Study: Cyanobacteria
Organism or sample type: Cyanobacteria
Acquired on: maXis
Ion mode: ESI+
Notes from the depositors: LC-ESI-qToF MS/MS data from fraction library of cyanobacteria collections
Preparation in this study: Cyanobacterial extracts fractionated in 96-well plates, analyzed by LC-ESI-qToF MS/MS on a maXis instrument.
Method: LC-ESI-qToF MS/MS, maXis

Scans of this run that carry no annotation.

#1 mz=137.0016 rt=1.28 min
#m/z  Intensity
97.9945  25
99.9894  7
106.9984  38
107.9948  8
108.0146  7
116.0051  100
116.9631  8
116.9998  7
125.0119  9
134.9797  15

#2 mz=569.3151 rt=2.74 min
#m/z  Intensity
308.1466  17
321.1299  10
360.8314  9
417.8356  9
467.4928  10
469.1165  9
540.1579  16
567.2457  10
567.2990  17
569.3130  100

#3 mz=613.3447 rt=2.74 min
#m/z  Intensity
164.1082  27
178.1181  15
196.1358  13
483.2525  21
484.1068  15
596.3284  26
597.3447  17
598.3268  11
611.3217  18
613.3392  100

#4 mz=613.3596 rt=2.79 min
#m/z  Intensity
147.0474  17
161.0587  33
164.1066  100
178.1228  38
179.0690  14
274.1443  30
370.1705  21
483.2477  79
596.3315  91
597.3349  40

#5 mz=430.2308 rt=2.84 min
#m/z  Intensity
163.0768  11
180.1123  7
193.0913  7
238.1253  8
250.1407  9
266.1824  16
317.1813  8
367.1385  7
427.2499  9
430.2297  100

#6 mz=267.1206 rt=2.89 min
#m/z  Intensity
107.0523  9
158.1056  6
176.0433  6
187.1186  7
201.1767  6
221.0825  8
231.0500  6
265.1429  16
265.1948  10
267.1203  100

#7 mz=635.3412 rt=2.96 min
#m/z  Intensity
161.0606  25
266.1833  12
270.1463  16
274.1420  16
404.2527  9
426.2382  19
427.2534  8
441.2414  10
444.2436  12
635.3392  100

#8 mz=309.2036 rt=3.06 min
#m/z  Intensity
105.0707  16
151.0763  15
206.0558  12
207.0370  15
240.1138  15
247.1544  13
289.1768  13
307.1549  13
307.1968  17
309.2023  100

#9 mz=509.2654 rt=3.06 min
#m/z  Intensity
105.0687  14
249.1281  11
360.0454  9
432.2128  13
444.2469  26
445.2485  11
506.2103  13
506.3168  9
506.3458  10
509.2634  100

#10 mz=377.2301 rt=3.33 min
#m/z  Intensity
113.0601  8
248.1029  6
335.1486  6
358.2241  13
359.2184  6
374.2178  8
375.1818  8
375.2185  11
375.2945  6
377.2311  100

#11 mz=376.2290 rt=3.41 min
#m/z  Intensity
95.0495  19
122.0984  20
144.1504  19
213.8914  20
230.0979  19
261.1571  20
326.1999  28
358.2237  31
374.2063  27
376.2280  100

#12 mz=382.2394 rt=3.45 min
#m/z  Intensity
148.0734  1
260.1969  3
288.2271  1
289.2317  1
291.2167  1
318.2403  11
319.2446  3
379.2441  9
380.2484  6
382.2398  100

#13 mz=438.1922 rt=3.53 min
#m/z  Intensity
133.0621  17
147.0452  12
161.0597  21
205.1585  13
218.0595  31
223.1725  14
325.1068  100
326.1095  20
405.2323  23
438.1946  35

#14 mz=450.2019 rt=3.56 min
#m/z  Intensity
138.0979  6
155.0548  6
161.0650  7
257.1458  7
291.8551  6
342.1938  6
360.9788  6
367.2643  6
368.8910  6
450.2007  100

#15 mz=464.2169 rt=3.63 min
#m/z  Intensity
109.1066  14
159.0103  12
210.0433  13
228.1067  12
244.1114  12
267.9618  12
384.1177  14
424.7393  12
448.2437  11
464.2178  100

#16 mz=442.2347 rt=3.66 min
#m/z  Intensity
130.0330  11
147.0450  12
164.0669  17
182.0379  12
183.0207  12
218.0615  21
424.2244  100
425.2318  35
426.2194  23
442.2371  11

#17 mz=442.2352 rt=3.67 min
#m/z  Intensity
200.0483  22
201.1287  13
207.1720  30
218.0558  34
220.0555  20
302.1413  16
424.2235  100
425.2271  37
426.2229  19
442.2331  23

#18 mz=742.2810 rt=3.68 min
#m/z  Intensity
145.0983  18
172.1096  21
178.0303  27
348.1610  20
467.2222  100
468.2211  21
469.2172  38
563.3192  20
721.4117  27
742.2844  25

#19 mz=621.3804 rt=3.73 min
#m/z  Intensity
192.0951  11
281.1724  9
323.1429  10
333.2081  12
338.2094  10
372.2087  9
423.2147  9
513.8825  9
526.8126  9
621.3832  100

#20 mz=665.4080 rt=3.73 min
#m/z  Intensity
107.0858  7
153.0981  8
208.1696  7
322.1613  8
359.1893  7
426.2501  9
512.2010  7
662.3647  9
663.3326  20
665.4090  100

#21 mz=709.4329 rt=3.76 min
#m/z  Intensity
91.0544  4
256.1129  4
268.0956  4
437.1896  12
469.9017  4
491.5936  4
579.2965  4
606.7814  4
644.3362  6
709.4314  100

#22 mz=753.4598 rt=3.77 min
#m/z  Intensity
191.0791  6
338.2076  8
339.2236  5
344.1740  5
365.1469  5
437.1942  20
438.1984  11
548.8104  7
634.0560  5
753.4594  100

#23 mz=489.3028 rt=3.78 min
#m/z  Intensity
120.9861  8
134.0652  7
147.9776  6
274.1189  6
292.0457  7
367.1540  6
457.2901  8
486.2533  8
487.3329  13
489.3020  100

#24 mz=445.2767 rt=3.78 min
#m/z  Intensity
135.0764  18
153.0392  10
183.0518  10
201.0327  17
278.1639  11
328.6673  10
388.2445  15
407.2687  12
413.2468  14
445.2759  100

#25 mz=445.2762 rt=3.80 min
#m/z  Intensity
133.0645  6
161.0575  8
172.9803  7
198.0471  7
200.0407  6
328.6781  7
426.2012  7
442.7116  6
443.2473  8
445.2760  100

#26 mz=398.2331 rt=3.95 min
#m/z  Intensity
160.1242  11
233.1120  13
239.0938  11
285.0776  12
322.1616  11
323.0982  12
328.8477  11
342.1903  12
391.1716  11
398.2290  100

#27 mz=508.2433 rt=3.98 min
#m/z  Intensity
62.9128  11
77.9566  11
133.0875  10
147.1144  9
265.1998  11
284.2482  10
424.8463  11
478.2437  11
498.0974  10
508.2413  100

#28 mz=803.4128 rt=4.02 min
#m/z  Intensity
505.2838  5
567.2857  26
568.2908  9
569.2885  4
627.3046  6
628.3040  3
683.3668  10
684.3674  5
743.3895  3
803.4121  100

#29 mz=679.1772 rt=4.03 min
#m/z  Intensity
184.0417  36
201.0691  27
338.0596  19
357.1018  30
621.1372  100
623.1371  73
624.1243  23
625.1442  22
677.3743  22
679.1787  56

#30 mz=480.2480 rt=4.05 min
#m/z  Intensity
120.0857  10
170.9964  10
173.0797  10
273.1935  10
301.0766  10
405.4588  9
410.7541  10
460.1884  9
478.2294  22
480.2454  100
